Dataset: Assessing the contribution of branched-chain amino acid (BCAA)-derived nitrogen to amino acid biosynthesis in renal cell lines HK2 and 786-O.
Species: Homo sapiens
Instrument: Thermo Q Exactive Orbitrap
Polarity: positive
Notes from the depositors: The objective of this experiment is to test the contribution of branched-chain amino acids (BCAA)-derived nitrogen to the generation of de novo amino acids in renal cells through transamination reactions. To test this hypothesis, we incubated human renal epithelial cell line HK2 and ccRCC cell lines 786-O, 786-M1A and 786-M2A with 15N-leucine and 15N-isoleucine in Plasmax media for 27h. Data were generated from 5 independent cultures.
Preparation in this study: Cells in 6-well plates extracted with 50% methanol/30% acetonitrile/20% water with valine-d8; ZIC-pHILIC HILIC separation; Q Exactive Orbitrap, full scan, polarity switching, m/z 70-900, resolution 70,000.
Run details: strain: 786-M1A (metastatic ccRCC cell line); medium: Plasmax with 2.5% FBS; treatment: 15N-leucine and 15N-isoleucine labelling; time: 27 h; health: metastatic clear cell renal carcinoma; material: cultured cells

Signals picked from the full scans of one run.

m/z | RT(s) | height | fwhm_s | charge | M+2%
538.161 | 968 | 1.2e5 | 207 | - | -
621.441 | 969 | 9.8e4 | 12 | - | -
129.065 | 969 | 8.6e4 | 180 | - | -
139.050 | 970 | 1.4e5 | 6 | - | -
129.127 | 974 | 1.4e5 | 200 | - | -
159.065 | 974 | 1.3e5 | 180 | - | -
327.027 | 974 | 9.1e4 | 117 | - | -
174.112 | 974 | 9.0e4 | 197 | - | -
253.179 | 975 | 2.6e5 | 212 | - | -
158.096 | 975 | 1.1e5 | 201 | - | -
146.081 | 975 | 1.0e5 | 200 | - | -
147.168 | 975 | 8.9e4 | 194 | - | -
233.149 | 975 | 8.8e4 | 191 | - | -
139.050 | 977 | 1.3e5 | 12 | - | -
173.081 | 977 | 1.1e5 | 194 | - | -
706.791 | 979 | 9.6e4 | 50 | - | -
711.072 | 979 | 9.3e4 | 17 | - | -
157.028 | 981 | 2.1e5 | 200 | - | -
212.063 | 981 | 8.9e4 | 44 | - | -
188.091 | 982 | 8.7e4 | 148 | - | -
151.111 | 984 | 1.1e5 | 196 | - | -
143.010 | 984 | 9.0e4 | 148 | - | -
618.320 | 986 | 1.2e5 | 15 | - | -
143.106 | 986 | 1.2e5 | 181 | - | -
149.023 | 987 | 8.2e5 | 400 | - | -
279.158 | 988 | 5.6e5 | 400 | - | -
388.252 | 988 | 9.3e4 | 191 | - | -
237.169 | 988 | 8.6e4 | 206 | - | -
174.991 | 990 | 2.7e5 | 395 | - | -
212.086 | 990 | 1.4e5 | 50 | - | -
290.185 | 990 | 8.4e4 | 112 | - | -
139.049 | 991 | 1.3e5 | 12 | - | -
710.644 | 995 | 1.2e5 | 13 | - | -
329.024 | 996 | 8.5e4 | 13 | - | -
137.045 | 996 | 8.2e4 | 179 | - | -
181.028 | 996 | 8.1e4 | 184 | - | -
344.226 | 997 | 1.0e5 | 198 | - | -
201.159 | 997 | 8.3e4 | 196 | - | -
709.931 | 999 | 1.4e5 | 26 | - | -
707.220 | 999 | 9.8e4 | 21 | - | -
711.073 | 1000 | 1.0e5 | 22 | - | -
711.214 | 1000 | 1.0e5 | 6 | - | -
121.966 | 1001 | 1.2e5 | 129 | - | -
617.820 | 1001 | 9.2e4 | 27 | - | -
141.050 | 1004 | 2.3e5 | 193 | - | -
372.064 | 1004 | 1.6e5 | 93 | - | -
98.984 | 1006 | 8.2e5 | 9 | - | -
156.101 | 1006 | 1.0e5 | 194 | - | -
244.153 | 1006 | 9.1e4 | 163 | - | -
618.694 | 1008 | 1.3e5 | 9 | 2 | -
140.997 | 1008 | 1.2e5 | 125 | - | -
618.070 | 1008 | 9.2e4 | 28 | - | -
332.998 | 1010 | 4.0e5 | 401 | - | -
160.180 | 1010 | 2.4e5 | 200 | - | -
220.177 | 1010 | 1.2e5 | 205 | - | -
134.081 | 1011 | 9.6e4 | 189 | - | -
223.049 | 1011 | 9.0e4 | 106 | - | -
235.153 | 1011 | 8.7e4 | 194 | - | -
152.128 | 1013 | 1.3e5 | 196 | - | -
261.241 | 1013 | 8.4e4 | 193 | - | -
261.159 | 1014 | 8.4e4 | 192 | - | -
98.984 | 1015 | 9.4e5 | 8 | - | -
618.818 | 1015 | 2.5e5 | 10 | - | -
139.050 | 1015 | 1.5e5 | 46 | - | -
212.063 | 1015 | 9.1e4 | 24 | - | -
116.001 | 1017 | 1.1e5 | 176 | - | -
182.023 | 1019 | 4.1e5 | 149 | - | -
212.085 | 1019 | 1.7e5 | 163 | - | -
141.090 | 1019 | 1.4e5 | 188 | - | -
112.120 | 1021 | 2.5e5 | 176 | - | -
165.067 | 1021 | 1.2e5 | 189 | - | -
275.257 | 1021 | 1.1e5 | 196 | - | -
304.265 | 1021 | 9.6e4 | 127 | - | -
197.153 | 1021 | 8.8e4 | 201 | - | -
153.090 | 1021 | 8.7e4 | 193 | - | -
177.112 | 1021 | 8.6e4 | 187 | - | -
707.220 | 1021 | 8.2e4 | 12 | - | -
306.253 | 1022 | 2.2e5 | 210 | - | -
127.111 | 1022 | 1.0e5 | 198 | - | -
235.168 | 1022 | 8.1e4 | 184 | - | -
150.026 | 1023 | 8.3e4 | 192 | - | -
332.278 | 1026 | 1.8e5 | 111 | - | -
346.030 | 1028 | 3.9e5 | 353 | - | -
344.033 | 1028 | 3.9e5 | 210 | - | -
143.039 | 1028 | 3.9e5 | 107 | - | -
166.046 | 1028 | 1.4e5 | 162 | - | -
325.176 | 1028 | 1.1e5 | 60 | - | -
241.154 | 1030 | 9.3e5 | 404 | - | -
123.040 | 1030 | 9.3e5 | 251 | - | -
98.984 | 1030 | 9.1e5 | 20 | - | -
252.996 | 1030 | 8.2e5 | 401 | - | -
183.077 | 1030 | 6.6e5 | 409 | - | -
132.076 | 1030 | 2.7e5 | 5 | - | -
232.039 | 1030 | 1.4e5 | 28 | - | -
162.112 | 1030 | 1.3e5 | 9 | - | -
212.062 | 1030 | 1.2e5 | 17 | - | -
215.023 | 1030 | 1.1e5 | 193 | - | -
119.039 | 1030 | 9.9e4 | 81 | - | -
205.085 | 1030 | 8.7e4 | 189 | - | -
132.065 | 1030 | 8.2e4 | 167 | - | -
335.156 | 1032 | 9.6e4 | 90 | - | -
709.788 | 1032 | 9.0e4 | 20 | - | -
202.068 | 1032 | 8.8e4 | 40 | - | -
619.193 | 1033 | 1.4e5 | 19 | - | -
326.987 | 1035 | 9.2e4 | 183 | - | -
250.050 | 1036 | 9.7e5 | 28 | 1 | 9
234.133 | 1036 | 2.4e5 | 382 | - | -
304.229 | 1036 | 9.4e4 | 193 | - | -
328.983 | 1036 | 9.0e4 | 55 | - | -
316.187 | 1037 | 2.0e5 | 72 | 1 | -
130.966 | 1037 | 1.2e5 | 46 | - | -
137.983 | 1039 | 4.9e5 | 18 | - | -
88.112 | 1039 | 2.6e5 | 321 | - | -
122.006 | 1039 | 1.2e5 | 16 | - | -
228.006 | 1039 | 1.0e5 | 6 | - | -
301.140 | 1039 | 9.5e4 | 47 | - | -
179.010 | 1039 | 8.9e4 | 11 | - | -
187.998 | 1039 | 8.6e4 | 141 | - | -
350.229 | 1040 | 2.8e5 | 17 | - | -
310.234 | 1040 | 2.3e5 | 103 | - | -
213.109 | 1040 | 1.4e5 | 50 | - | -
243.119 | 1040 | 8.6e4 | 8 | - | -
257.135 | 1040 | 8.6e4 | 10 | - | -
136.075 | 1041 | 7.5e5 | 5 | - | -
136.949 | 1041 | 5.4e5 | 13 | - | -
256.058 | 1041 | 5.1e5 | 13 | - | -
203.955 | 1041 | 4.6e5 | 18 | - | -
96.957 | 1041 | 2.9e5 | 17 | - | -
120.972 | 1041 | 1.6e5 | 8 | - | -
201.109 | 1041 | 1.1e5 | 10 | - | -
177.976 | 1041 | 1.0e5 | 9 | - | -
208.001 | 1041 | 9.8e4 | 10 | - | -
213.035 | 1041 | 9.5e4 | 14 | - | -
162.928 | 1042 | 6.5e5 | 47 | - | -
142.948 | 1042 | 5.0e5 | 11 | - | -
140.971 | 1042 | 3.2e5 | 14 | - | -
180.963 | 1042 | 2.9e5 | 8 | - | -
296.050 | 1042 | 2.3e5 | 13 | - | -
206.942 | 1042 | 1.3e5 | 6 | - | -
128.969 | 1044 | 9.7e5 | 4 | - | -
164.929 | 1044 | 7.1e5 | 28 | - | -
215.124 | 1044 | 6.2e5 | 64 | - | -
226.904 | 1044 | 5.1e5 | 19 | - | -
186.911 | 1044 | 4.4e5 | 27 | - | -
152.948 | 1044 | 2.7e5 | 14 | - | -
440.827 | 1044 | 1.7e5 | 9 | - | -
214.028 | 1044 | 1.3e5 | 11 | - | -
312.906 | 1044 | 1.1e5 | 9 | - | -
268.892 | 1045 | 1.1e6 | 26 | - | -
350.986 | 1045 | 5.2e5 | 23 | - | -
166.974 | 1045 | 4.4e5 | 19 | - | -
186.943 | 1045 | 3.5e5 | 35 | - | -
149.117 | 1045 | 3.2e5 | 396 | - | -
292.907 | 1045 | 3.0e5 | 23 | - | -
173.078 | 1045 | 2.8e5 | 17 | - | -
253.058 | 1045 | 2.5e5 | 10 | - | -
358.879 | 1045 | 2.5e5 | 21 | - | -
239.088 | 1045 | 2.4e5 | 13 | - | -
484.894 | 1045 | 2.1e5 | 6 | - | -
454.841 | 1045 | 1.8e5 | 6 | - | -
128.964 | 1046 | 5.5e5 | 22 | - | -
128.927 | 1046 | 2.4e5 | 10 | - | -
480.820 | 1046 | 1.7e5 | 10 | - | -
147.997 | 1046 | 1.7e5 | 19 | - | -
348.988 | 1047 | 6.2e5 | 24 | - | -
302.904 | 1047 | 4.2e5 | 13 | - | -
266.896 | 1047 | 3.4e5 | 17 | - | -
559.854 | 1047 | 3.1e5 | 6 | - | -
316.919 | 1047 | 3.0e5 | 13 | - | -
227.124 | 1047 | 2.9e5 | 24 | - | -
352.983 | 1047 | 2.4e5 | 16 | - | -
234.878 | 1047 | 2.3e5 | 14 | - | -
352.874 | 1047 | 2.0e5 | 14 | - | -
488.841 | 1047 | 2.0e5 | 8 | - | -
204.922 | 1047 | 1.8e5 | 13 | - | -
84.963 | 1047 | 1.7e5 | 11 | - | -
213.145 | 1047 | 1.7e5 | 14 | - | -
235.017 | 1047 | 1.6e5 | 17 | - | -
342.895 | 1047 | 1.2e5 | 14 | - | -
253.961 | 1047 | 1.0e5 | 17 | - | -
374.856 | 1049 | 6.6e5 | 19 | - | -
209.972 | 1049 | 6.3e5 | 21 | - | -
487.866 | 1049 | 6.0e5 | 14 | - | -
414.848 | 1049 | 4.6e5 | 26 | - | -
488.867 | 1049 | 3.8e5 | 13 | - | -
590.853 | 1049 | 3.8e5 | 13 | - | -
234.953 | 1049 | 3.2e5 | 14 | - | -
656.830 | 1049 | 2.9e5 | 12 | - | -
442.874 | 1049 | 2.8e5 | 15 | - | -
747.827 | 1049 | 2.6e5 | 10 | - | -
250.948 | 1049 | 2.2e5 | 13 | - | -
168.968 | 1049 | 1.9e5 | 13 | - | -
332.868 | 1049 | 1.2e5 | 15 | - | -
334.863 | 1049 | 1.1e5 | 14 | - | -
602.346 | 1049 | 1.0e5 | 10 | - | -
315.905 | 1049 | 9.9e4 | 11 | - | -
348.877 | 1049 | 9.0e4 | 26 | - | -
128.945 | 1050 | 9.0e5 | 12 | - | -
234.904 | 1050 | 8.3e5 | 18 | - | -
674.836 | 1050 | 7.4e5 | 11 | - | -
